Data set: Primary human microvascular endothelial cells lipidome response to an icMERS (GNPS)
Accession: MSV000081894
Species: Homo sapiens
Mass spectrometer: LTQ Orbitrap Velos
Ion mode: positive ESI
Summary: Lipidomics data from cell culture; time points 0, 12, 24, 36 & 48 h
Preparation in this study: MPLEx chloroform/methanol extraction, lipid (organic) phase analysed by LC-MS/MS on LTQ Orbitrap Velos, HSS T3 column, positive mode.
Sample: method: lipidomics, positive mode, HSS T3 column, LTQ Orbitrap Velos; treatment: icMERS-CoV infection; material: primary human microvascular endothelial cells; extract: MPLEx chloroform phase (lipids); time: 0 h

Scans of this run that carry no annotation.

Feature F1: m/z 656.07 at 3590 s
145.1346 = 178
297.2651 = 113
315.2202 = 132
341.3813 = 403
367.3433 = 198
369.3888 = 115
371.2862 = 581
372.3442 = 154
567.6616 = 129
599.5316 = 244
600.5704 = 184
637.6382 = 999
638.6523 = 647
639.5436 = 153

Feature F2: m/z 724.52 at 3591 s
311.3171 = 323
361.3042 = 248
364.2427 = 999
583.6222 = 23
605.6646 = 25
663.5307 = 110
664.4507 = 54
665.4803 = 247
667.5847 = 67
668.6265 = 70
681.6113 = 43
705.8546 = 30
706.6343 = 209
707.6359 = 44

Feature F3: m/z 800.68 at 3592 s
184.0252 = 999
184.9935 = 121
185.9895 = 14
659.6971 = 13
757.5306 = 92
781.7540 = 44
782.7056 = 112
800.6722 = 10

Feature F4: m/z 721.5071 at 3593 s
184.1292 = 999
435.7051 = 151
437.3639 = 52
442.5224 = 83
580.5965 = 651
704.5312 = 121

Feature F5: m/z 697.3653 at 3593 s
323.3308 = 999
340.0341 = 266
677.9254 = 17
678.8570 = 41
680.2793 = 939

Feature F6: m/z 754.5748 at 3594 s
266.2818 = 39
364.2755 = 999
365.2914 = 19
390.2915 = 59
391.3615 = 406
392.2823 = 216
514.3708 = 16
613.5392 = 79
736.5869 = 188

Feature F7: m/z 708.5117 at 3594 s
439.2019 = 32
495.2644 = 539
551.3274 = 999
607.3898 = 738
663.4521 = 194

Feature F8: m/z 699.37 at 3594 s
305.2997 = 123
306.3796 = 50
307.3631 = 65
323.3564 = 651
324.3781 = 268
340.0815 = 159
341.0291 = 77
342.0063 = 150
440.3408 = 11
680.5101 = 44
681.5699 = 216
682.3890 = 999

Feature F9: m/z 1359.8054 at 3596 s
730.2936 = 57
789.9662 = 56
943.2419 = 54
993.7385 = 43
994.9242 = 999
995.9065 = 515
996.5826 = 154
1156.9696 = 568
1158.0413 = 355
1165.6997 = 84

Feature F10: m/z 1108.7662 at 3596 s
127.0072 = 64
227.2003 = 999
255.2315 = 681
283.2616 = 156
295.2871 = 65
309.2743 = 73
404.1927 = 58
441.6811 = 61
487.3722 = 73
496.2339 = 68
613.9976 = 64
693.0309 = 66
895.6004 = 62
990.1337 = 58

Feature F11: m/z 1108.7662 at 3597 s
227.1941 = 20
255.2726 = 21
264.2206 = 28
283.2806 = 12
586.6496 = 35
604.0320 = 16
604.6872 = 537
622.5894 = 115
766.7868 = 87
784.7111 = 51
928.1180 = 19
928.8492 = 133
946.5828 = 182
1090.8646 = 999

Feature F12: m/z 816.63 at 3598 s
184.0150 = 999
185.0592 = 246
186.0570 = 81
385.3093 = 21
432.3536 = 82
631.7074 = 139
773.6841 = 12
798.7527 = 26

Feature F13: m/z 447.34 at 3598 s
83.0542 = 27
85.1153 = 238
141.0972 = 739
148.9822 = 58
167.0656 = 20
287.1744 = 13
289.0878 = 999
307.1830 = 317
429.4331 = 44
431.1603 = 11

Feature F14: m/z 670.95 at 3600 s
283.2705 = 124
284.2135 = 306
285.1884 = 128
397.3681 = 161
523.5295 = 242
524.5920 = 127
613.5958 = 152
614.6274 = 353
615.4780 = 255
635.7572 = 125
638.3970 = 124
652.7306 = 821
653.6385 = 999
654.4141 = 403

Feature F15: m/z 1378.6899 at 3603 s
309.3347 = 527
573.4836 = 786
580.7299 = 686
610.3693 = 560
798.7438 = 346
811.8123 = 748
814.7162 = 381
823.6261 = 482
1003.7212 = 999
1015.0461 = 395
1066.0723 = 732
1174.7675 = 325
1238.0411 = 357
1266.1376 = 332

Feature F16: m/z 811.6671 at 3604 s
184.0585 = 999
628.6027 = 11
669.6708 = 12
670.6503 = 105
751.6091 = 63
752.5738 = 67
793.6624 = 189

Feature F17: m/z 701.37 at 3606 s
307.3718 = 134
324.3893 = 362
325.4037 = 601
340.2978 = 31
341.1461 = 56
342.0544 = 158
343.0296 = 147
447.4105 = 37
641.7686 = 94
643.8074 = 38
645.6323 = 74
682.5669 = 157
683.7893 = 566
684.4340 = 999

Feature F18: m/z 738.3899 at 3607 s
267.3236 = 643
311.3074 = 799
361.3484 = 299
378.2975 = 552
482.4873 = 242
558.5857 = 162
663.4692 = 200
664.5504 = 199
665.6881 = 229
694.6115 = 166
695.6706 = 999
706.5878 = 157
720.6498 = 682
721.6292 = 306

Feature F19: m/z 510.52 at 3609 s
97.9834 = 115
104.1064 = 289
134.0602 = 176
145.1400 = 120
201.7658 = 129
248.0023 = 121
310.3474 = 119
425.2255 = 114
437.0499 = 144
492.5082 = 999
492.5692 = 200

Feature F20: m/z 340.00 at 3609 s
91.0082 = 80
104.0160 = 49
105.0238 = 70
121.0189 = 63
124.0222 = 33
130.9911 = 869
168.9876 = 25
196.9828 = 154
216.9887 = 35
218.9846 = 104
230.0205 = 68
263.0106 = 45
276.0421 = 780
340.0040 = 999

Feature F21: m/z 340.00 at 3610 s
104.0174 = 181
111.0565 = 36
121.1202 = 55
124.1025 = 33
130.9991 = 39
135.1491 = 47
197.0551 = 49
219.0873 = 158
248.2148 = 51
263.0737 = 125
276.0273 = 999
304.2550 = 38
305.2112 = 28
322.3586 = 117

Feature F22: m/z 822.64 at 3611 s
184.0446 = 668
554.3971 = 11
556.4701 = 14
681.6371 = 999
762.6407 = 66
763.6190 = 107

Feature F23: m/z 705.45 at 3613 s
125.0894 = 29
168.9073 = 28
184.0728 = 999
185.0775 = 123
313.2701 = 43
371.7133 = 29
386.8616 = 31
471.9095 = 37
503.0890 = 32
634.9312 = 30
694.8470 = 34

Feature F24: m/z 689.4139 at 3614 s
559.6027 = 56
577.5023 = 93
588.9403 = 45
601.6014 = 44
629.6387 = 61
630.6868 = 39
631.7826 = 75
632.5617 = 132
633.4656 = 999
653.6613 = 102
670.7296 = 101
671.6628 = 526
672.5390 = 141
681.1152 = 61

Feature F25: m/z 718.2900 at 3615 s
184.0895 = 471
340.3489 = 22
364.2787 = 36
365.2833 = 34
378.3093 = 57
379.2874 = 85
380.3330 = 27
392.4355 = 27
393.4181 = 36
478.4474 = 22
577.6214 = 999
699.7402 = 90
700.6669 = 115
701.5779 = 21

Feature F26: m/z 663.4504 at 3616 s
439.2020 = 139
495.2643 = 999
551.3273 = 763
607.3897 = 219
663.4528 = 17

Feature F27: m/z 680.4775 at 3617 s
235.2583 = 79
291.2501 = 39
322.1413 = 52
364.2206 = 54
537.3896 = 48
550.6438 = 65
573.6444 = 45
620.7911 = 63
624.4503 = 254
644.5955 = 157
645.7864 = 67
662.7809 = 757
663.5502 = 999
664.3576 = 48

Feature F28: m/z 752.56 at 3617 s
294.3130 = 15
361.2976 = 206
363.3520 = 19
364.2783 = 274
389.2928 = 57
390.4522 = 42
392.2946 = 999
392.9428 = 30
484.3815 = 19
611.7098 = 78
628.6840 = 20
665.5437 = 20
692.5976 = 12
734.6191 = 165

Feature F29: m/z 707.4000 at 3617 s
184.0592 = 293
185.1118 = 38
277.2925 = 11
322.0011 = 837
333.3345 = 210
351.2961 = 729
649.6451 = 10
651.4812 = 54
688.0804 = 17
688.8562 = 83
690.2213 = 999

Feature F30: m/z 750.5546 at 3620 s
103.8674 = 50
138.0725 = 50
159.9111 = 59
172.9010 = 58
184.0729 = 999
185.0764 = 165
246.7320 = 61
387.2858 = 106
410.2211 = 55
551.3264 = 99
634.2895 = 72
652.7886 = 57
656.0228 = 63
682.9854 = 59

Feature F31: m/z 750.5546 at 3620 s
184.1325 = 682
340.0639 = 282
361.3514 = 184
364.2700 = 999
387.3972 = 198
390.3567 = 692
565.6499 = 201
607.7228 = 302
608.6696 = 215
609.6818 = 200
663.5790 = 654
690.9072 = 165
732.7413 = 457
733.6558 = 202

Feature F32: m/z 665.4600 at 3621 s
123.9001 = 26
261.1205 = 27
439.1988 = 42
440.2059 = 126
441.2098 = 103
484.5215 = 25
495.2637 = 111
496.2684 = 629
497.2708 = 999
552.3315 = 350
553.3341 = 894
608.3975 = 67
609.3967 = 338
624.2905 = 30

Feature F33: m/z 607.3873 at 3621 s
383.1398 = 35
439.2021 = 301
495.2645 = 999
551.3276 = 276
607.3901 = 22

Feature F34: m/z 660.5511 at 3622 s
203.2421 = 12
269.2925 = 45
287.2268 = 100
313.3105 = 31
339.2949 = 707
339.9018 = 22
357.3301 = 12
361.2430 = 106
387.3027 = 13
624.7245 = 18
625.5793 = 164
641.6757 = 12
642.8544 = 143
643.5860 = 999

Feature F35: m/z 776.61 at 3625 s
184.0435 = 999
185.0056 = 40
385.2390 = 36
386.2515 = 24
387.2999 = 14
390.3538 = 32
392.2789 = 123
591.5786 = 130
633.6666 = 16
635.6063 = 101
653.6446 = 34
733.5414 = 502
734.1803 = 14
758.6595 = 53

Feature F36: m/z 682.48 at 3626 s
283.2159 = 158
297.3574 = 143
311.3651 = 312
341.3627 = 251
342.3436 = 477
376.3709 = 218
395.3862 = 427
396.4655 = 628
519.4973 = 171
522.5635 = 109
646.7389 = 109
647.7692 = 119
664.8256 = 999
665.5707 = 573

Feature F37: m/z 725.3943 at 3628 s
363.3419 = 268
364.2693 = 999
365.4070 = 149
366.2641 = 54
585.6478 = 86
627.7431 = 45
628.7399 = 87
667.7974 = 62
669.6037 = 278
670.5709 = 207
683.7050 = 47
707.6915 = 243
708.6401 = 442
709.5112 = 78

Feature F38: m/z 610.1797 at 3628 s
147.0653 = 46
149.0446 = 134
221.0839 = 297
239.0945 = 81
266.9984 = 118
281.0506 = 196
285.0090 = 205
299.0612 = 128
355.0693 = 999
400.9837 = 143
415.0360 = 96
418.9948 = 44
496.2672 = 32
497.2711 = 81

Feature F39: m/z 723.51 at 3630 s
91.9361 = 56
184.0729 = 773
185.0764 = 293
186.0769 = 189
188.0078 = 62
340.0008 = 102
371.0459 = 682
372.0491 = 446
373.0419 = 999
382.1517 = 68
400.3490 = 63
590.3185 = 61
611.4069 = 64
667.4832 = 199

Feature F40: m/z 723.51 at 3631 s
184.1240 = 773
185.0812 = 209
186.0717 = 113
340.0170 = 100
371.0388 = 612
371.9882 = 456
373.0205 = 705
599.5227 = 158
663.3545 = 208
664.4913 = 999
667.5115 = 832
704.6973 = 239
705.7188 = 474
706.4338 = 947

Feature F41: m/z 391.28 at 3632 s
71.0916 = 118
109.0988 = 68
113.1214 = 307
135.1067 = 64
149.0020 = 999
167.0420 = 179
173.1945 = 63
261.1005 = 165
279.1079 = 853
292.3109 = 170
293.3298 = 165
299.2780 = 143
317.2707 = 109
373.3406 = 116

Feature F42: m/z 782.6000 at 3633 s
364.3027 = 68
365.3168 = 72
390.4084 = 487
391.3552 = 755
392.3119 = 554
393.3160 = 202
394.2745 = 36
418.3930 = 54
419.3762 = 40
640.8422 = 47
641.6628 = 999
723.6168 = 64
763.7108 = 54
764.6912 = 220

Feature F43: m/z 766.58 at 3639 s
184.0627 = 30
361.2747 = 221
375.3003 = 31
378.2913 = 110
389.3276 = 41
392.3185 = 110
404.3278 = 10
406.3294 = 999
581.6107 = 18
625.5983 = 98
668.5046 = 15
748.6429 = 191
749.6152 = 14

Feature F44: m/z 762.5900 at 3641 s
184.0559 = 999
185.0444 = 56
186.0530 = 13
292.2802 = 38
294.2868 = 30
340.0038 = 11
524.4280 = 11
577.5590 = 96
619.7073 = 12
620.6198 = 19
621.6479 = 126
638.6701 = 20
744.7892 = 15
745.7266 = 11

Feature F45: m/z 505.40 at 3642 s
109.1413 = 57
137.0838 = 79
151.0585 = 87
193.1559 = 67
281.2691 = 53
309.3721 = 66
323.3971 = 57
351.2969 = 73
379.4511 = 70
393.3454 = 75
407.4434 = 57
447.4198 = 55
487.5468 = 999
488.4452 = 87

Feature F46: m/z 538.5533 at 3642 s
95.0850 = 33
109.1008 = 27
123.1166 = 17
183.1739 = 23
211.2053 = 17
239.2364 = 999
267.2675 = 994
272.2943 = 36
282.2781 = 17
295.2990 = 23
300.3255 = 39
323.3302 = 59
520.5428 = 32
538.5518 = 207

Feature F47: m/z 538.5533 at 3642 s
211.2217 = 14
239.2805 = 832
267.3079 = 999
272.3257 = 124
282.2892 = 47
300.3427 = 171
323.3676 = 77
505.0285 = 16
520.7404 = 172
521.7210 = 19

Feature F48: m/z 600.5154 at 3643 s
262.2668 = 18
355.3223 = 16
383.3202 = 999
384.0258 = 22
411.3492 = 135
439.3983 = 815
582.5734 = 52
583.4730 = 19

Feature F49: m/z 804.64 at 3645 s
184.0716 = 999
185.0626 = 221
186.0836 = 62
387.3510 = 33
392.3698 = 43
418.4545 = 95
444.3583 = 26
662.6902 = 28
663.6942 = 42
680.7740 = 39
681.6764 = 35
760.6677 = 225
761.6790 = 301
786.7314 = 60

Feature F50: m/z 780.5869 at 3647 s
294.3247 = 24
364.3559 = 39
389.3900 = 417
390.3520 = 381
392.3105 = 999
392.9741 = 32
417.3422 = 23
418.3179 = 18
512.3345 = 20
639.5732 = 133
762.6079 = 206

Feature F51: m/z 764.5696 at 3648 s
102.1273 = 160
124.9996 = 29
184.0729 = 999
185.0764 = 242
186.0770 = 103
262.2521 = 14
292.2998 = 13
293.3022 = 18
294.3143 = 71
295.3185 = 66
296.3223 = 21
365.3407 = 60
764.5657 = 10

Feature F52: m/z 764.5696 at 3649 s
184.0837 = 560
185.0242 = 168
186.0954 = 49
294.3602 = 86
295.3156 = 74
365.4070 = 147
378.4215 = 31
578.9332 = 60
579.6304 = 999
623.6919 = 83
663.6008 = 40
721.7166 = 100
746.7563 = 76
747.7565 = 32

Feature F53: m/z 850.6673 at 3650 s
184.0322 = 999
255.2241 = 46
371.0430 = 18
480.5472 = 38
481.5396 = 22
665.6805 = 22
667.6259 = 59
707.5912 = 18
708.7372 = 33
709.6345 = 258
790.6292 = 20
791.6390 = 284
792.5673 = 20
832.6161 = 40

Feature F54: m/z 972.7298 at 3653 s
612.5935 = 63
627.7358 = 27
630.6429 = 578
648.7278 = 119
792.8180 = 62
810.7713 = 58
841.0958 = 75
841.8778 = 370
891.6547 = 28
912.7387 = 46
913.9875 = 26
937.7921 = 40
954.8008 = 999
955.8474 = 33

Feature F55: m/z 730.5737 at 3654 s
266.3018 = 24
313.2675 = 31
339.3107 = 43
364.2789 = 999
367.3237 = 296
390.2865 = 11
392.2802 = 200
418.2917 = 216
446.3444 = 15
589.5656 = 30
712.5942 = 222

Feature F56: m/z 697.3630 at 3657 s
138.9821 = 20
153.1295 = 15
179.1769 = 14
193.1937 = 14
209.1362 = 25
305.3219 = 184
323.2792 = 999
339.9690 = 287
566.6479 = 16
678.4512 = 41
679.6873 = 286
680.3450 = 690

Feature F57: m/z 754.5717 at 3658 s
271.3379 = 14
294.3587 = 18
363.3514 = 247
364.3130 = 99
392.3474 = 999
392.9520 = 35
486.3969 = 10
613.7324 = 28
736.6834 = 165

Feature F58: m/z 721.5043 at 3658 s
92.9130 = 31
97.9310 = 30
146.8404 = 33
155.0728 = 34
184.0729 = 999
185.0768 = 240
186.0769 = 68
361.2495 = 34
371.0446 = 167
372.0464 = 100
384.6822 = 32
444.4760 = 36
565.3295 = 35
621.4038 = 51

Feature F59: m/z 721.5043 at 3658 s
184.1814 = 999
185.1001 = 204
371.1318 = 851
372.0807 = 149
425.3243 = 97
451.4498 = 113
598.7266 = 91
621.5450 = 122
663.5612 = 738
664.7957 = 132
677.6019 = 403
703.6749 = 89
704.7802 = 265
705.7485 = 472

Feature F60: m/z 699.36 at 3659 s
323.3426 = 801
324.3929 = 267
325.3538 = 459
340.1378 = 100
341.9922 = 156
425.4825 = 102
426.3207 = 217
453.4041 = 118
454.4634 = 128
475.4435 = 160
568.7766 = 165
680.6884 = 139
681.8069 = 999
682.5416 = 667

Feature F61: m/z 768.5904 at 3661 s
184.0767 = 98
364.2723 = 745
378.2723 = 999
379.2791 = 92
390.2673 = 311
391.3134 = 392
392.2954 = 61
404.3063 = 63
405.3669 = 318
406.3232 = 93
627.5759 = 674
709.5717 = 127
725.5414 = 51
750.5926 = 382

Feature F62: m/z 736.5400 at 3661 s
184.0730 = 898
185.0765 = 215
186.0772 = 93
266.2836 = 72
294.3147 = 999
448.3165 = 12

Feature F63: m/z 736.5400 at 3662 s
184.0538 = 536
185.0146 = 134
294.3481 = 999
437.2335 = 43
448.4283 = 97
465.4960 = 49
551.6506 = 210
612.6376 = 45
663.5024 = 385
676.8466 = 54
701.7662 = 60
717.8519 = 47
718.7896 = 222
719.7217 = 192

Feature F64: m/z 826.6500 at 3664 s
184.0792 = 999
185.0773 = 204
186.0645 = 63
262.0634 = 16
307.3586 = 11
641.6810 = 41
684.8130 = 27
685.7349 = 209
766.8622 = 13
767.6886 = 55
783.7258 = 60
808.8370 = 102

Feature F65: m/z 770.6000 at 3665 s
95.0851 = 39
124.9994 = 32
146.9815 = 550
184.0730 = 999
340.0043 = 70
341.3046 = 45
392.3232 = 44
393.3264 = 35
406.3394 = 37
565.5540 = 483
587.5363 = 153
629.5476 = 77
711.5280 = 660
770.5982 = 63

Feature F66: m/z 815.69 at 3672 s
184.0669 = 999
185.0603 = 266
186.0703 = 88
630.6677 = 56
797.7403 = 268

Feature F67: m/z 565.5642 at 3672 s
281.3294 = 874
282.3062 = 188
299.2643 = 271
309.3396 = 999
310.3115 = 164
327.3221 = 320
509.3679 = 15
547.5944 = 213
548.6038 = 58

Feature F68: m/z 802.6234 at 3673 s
184.0798 = 999
185.0383 = 72
186.1044 = 17
414.3372 = 40
491.3882 = 11
509.2360 = 24
617.7117 = 23
660.7156 = 12
661.6657 = 109
679.6611 = 51
759.6548 = 607
783.8654 = 13
784.7989 = 29

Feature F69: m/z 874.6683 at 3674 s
184.0483 = 999
564.4713 = 28
687.7127 = 28
688.7276 = 51
689.7930 = 454
691.6888 = 15
733.6851 = 266
789.8098 = 11
814.8745 = 15
815.6753 = 54
816.7273 = 15
856.1077 = 21
856.8746 = 32
857.7989 = 21

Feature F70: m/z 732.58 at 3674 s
184.0731 = 999
313.2733 = 41
314.2765 = 55
339.2887 = 205
340.2921 = 350
341.2952 = 198
364.2606 = 54
365.2642 = 76
366.2669 = 38
367.3202 = 253
368.3235 = 463
369.3264 = 332
393.2953 = 55
591.5701 = 129

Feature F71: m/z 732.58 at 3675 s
184.0773 = 172
340.3085 = 118
364.2787 = 451
365.2985 = 604
366.2732 = 355
367.3336 = 99
368.3589 = 176
369.3347 = 126
392.3069 = 314
393.3177 = 522
394.3141 = 334
419.3276 = 103
591.5859 = 999
714.6545 = 402

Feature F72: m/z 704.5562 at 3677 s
313.2818 = 179
364.2961 = 40
392.2988 = 999
393.0155 = 27
420.3527 = 12
686.6467 = 148

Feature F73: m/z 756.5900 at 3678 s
339.3267 = 31
364.3310 = 110
365.3101 = 29
367.3704 = 260
390.3196 = 999
390.9772 = 32
392.3437 = 89
393.3553 = 142
394.3434 = 60
418.3648 = 205
444.4598 = 23
446.4477 = 27
615.6419 = 481
738.6769 = 235

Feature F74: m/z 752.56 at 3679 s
184.0953 = 123
185.0681 = 52
186.1074 = 63
361.2784 = 137
364.2935 = 177
389.3550 = 78
390.3010 = 43
392.2888 = 552
611.7110 = 83
628.6322 = 41
629.6320 = 40
696.7306 = 43
709.6479 = 999
734.6775 = 170

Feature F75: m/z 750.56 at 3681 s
184.0646 = 999
185.0765 = 290
186.1533 = 123
364.3929 = 23
390.4115 = 20
626.7360 = 111
663.6514 = 25
715.8380 = 12
732.7241 = 23
733.7957 = 15

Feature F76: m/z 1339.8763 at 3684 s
566.6919 = 58
632.7970 = 169
748.7650 = 69
772.6816 = 71
774.6497 = 999
788.1549 = 71
794.8375 = 91
956.9078 = 300
971.7602 = 107
974.7125 = 76
1119.0089 = 247
1136.7430 = 238
1177.8588 = 64
1321.9468 = 376

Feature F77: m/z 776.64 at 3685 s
124.9994 = 16
146.9814 = 12
184.0729 = 999
185.0764 = 215
186.0771 = 78
652.5989 = 156

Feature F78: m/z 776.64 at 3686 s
184.0554 = 780
185.0575 = 206
186.0558 = 58
652.6389 = 999
653.3239 = 12
733.5598 = 24

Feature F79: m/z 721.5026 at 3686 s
184.0645 = 999
185.0925 = 108
371.1122 = 21
580.6743 = 77
661.7146 = 17
663.7730 = 46
665.5626 = 31
676.7800 = 27
677.5554 = 16
685.7184 = 22
686.7460 = 23
702.7606 = 49
703.7417 = 144
704.7188 = 178

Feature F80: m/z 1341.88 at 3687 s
748.7633 = 386
774.8016 = 999
775.8036 = 212
776.8754 = 336
874.9282 = 268
959.0549 = 147
974.9427 = 107
976.7589 = 106
1120.3361 = 248
1120.9637 = 383
1138.3734 = 119
1139.0018 = 100
1323.8831 = 227
1324.7166 = 112

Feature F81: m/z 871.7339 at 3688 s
492.4953 = 34
685.7944 = 74
686.7531 = 999
688.5762 = 68
689.8489 = 35
786.8293 = 21
811.8561 = 41
812.6923 = 293
813.7648 = 469
835.8414 = 18
836.7022 = 18
853.9669 = 119
854.8959 = 30
862.6464 = 25

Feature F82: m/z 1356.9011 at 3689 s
748.8802 = 570
749.8653 = 999
761.7850 = 443
772.8756 = 512
775.7740 = 324
788.9844 = 783
790.9966 = 326
791.7737 = 326
813.7182 = 796
814.4962 = 345
875.8738 = 439
1284.9697 = 452
1330.5538 = 340
1339.5869 = 795

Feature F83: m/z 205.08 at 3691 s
177.1278 = 999

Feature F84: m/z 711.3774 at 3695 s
309.2910 = 23
319.3068 = 250
337.3483 = 999
339.9833 = 243
370.3951 = 46
565.6355 = 73
586.6486 = 20
587.6467 = 48
653.5089 = 16
655.5757 = 88
666.4138 = 17
692.5837 = 84
693.7930 = 325
694.4412 = 667

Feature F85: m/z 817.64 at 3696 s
184.0289 = 999
185.0808 = 204
186.1742 = 108
187.1328 = 26
631.5372 = 16
632.7811 = 163
799.8043 = 129

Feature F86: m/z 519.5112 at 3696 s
95.0850 = 821
97.1007 = 343
109.1008 = 999
111.1165 = 279
113.0593 = 242
123.1165 = 852
137.0960 = 187
137.1322 = 833
151.1478 = 323
165.1270 = 182
165.1632 = 206
179.1425 = 172
179.1789 = 178
183.1379 = 213

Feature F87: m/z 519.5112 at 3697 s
295.2961 = 121
309.3370 = 145
323.3377 = 140
337.3260 = 156
351.3838 = 162
365.3999 = 171
379.4175 = 198
393.4148 = 192
407.4267 = 155
421.4269 = 168
435.4673 = 211
449.4625 = 128
483.5569 = 110
501.5380 = 999

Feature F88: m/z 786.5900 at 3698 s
184.0646 = 652
309.3249 = 206
310.3129 = 195
311.2782 = 33
601.5890 = 12
643.7355 = 11
645.6290 = 999
646.2464 = 25
726.7436 = 10
727.6328 = 32
767.8995 = 13
768.8188 = 36
769.7286 = 10

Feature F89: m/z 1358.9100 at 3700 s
683.4275 = 74
746.7872 = 116
747.8820 = 104
748.8314 = 96
762.5623 = 205
763.6765 = 105
774.7373 = 999
775.8143 = 947
791.4825 = 235
814.9257 = 130
889.9708 = 74
1156.7988 = 135
1176.8518 = 75
1341.4006 = 99

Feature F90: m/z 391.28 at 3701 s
113.1094 = 305
121.1128 = 10
148.9886 = 999
167.0576 = 195
259.0014 = 11
260.9947 = 175
277.8220 = 17
279.1520 = 954
293.3603 = 55
294.3093 = 189
299.3676 = 21
373.3555 = 43

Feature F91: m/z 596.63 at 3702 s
560.7689 = 92
578.7267 = 999
579.6905 = 470
